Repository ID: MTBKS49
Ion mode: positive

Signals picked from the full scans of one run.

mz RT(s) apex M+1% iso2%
425.189 727 1.4e2 - -
655.272 727 1.3e2 - -
595.389 727 8.7e1 - -
641.430 727 7.7e1 - -
611.391 727 5.5e1 - -
728.284 727 5.1e1 - -
507.332 727 4.9e1 - -
461.315 727 6.4e1 - -
693.380 727 6.2e1 41 -
619.337 727 5.7e1 - -
434.190 727 5.1e1 - -
522.241 728 9.9e1 - -
776.442 728 9.1e1 49 -
629.399 728 8.9e1 - -
835.467 728 6.4e1 - -
385.149 728 6.0e1 39 -
872.520 728 5.5e1 - -
425.186 728 1.2e2 42 -
243.883 728 8.9e1 - -
701.254 728 8.4e1 61 -
426.187 728 7.1e1 46 -
140.994 728 7.0e1 - -
688.268 728 6.4e1 - -
703.263 729 1.1e2 51 101
515.331 729 1.1e2 - -
617.418 729 6.3e1 - -
642.240 729 5.9e1 - -
547.357 729 4.9e1 - -
633.406 729 4.8e1 - -
721.228 729 1.5e2 - -
691.219 729 1.3e2 50 -
690.251 729 1.3e2 - -
719.249 729 8.7e1 - -
867.400 729 7.9e1 - -
523.243 729 6.9e1 - -
838.436 729 6.2e1 - -
469.271 729 6.2e1 - -
699.254 729 5.2e1 - -
435.195 729 4.8e1 36 -
669.257 730 1.0e2 52 -
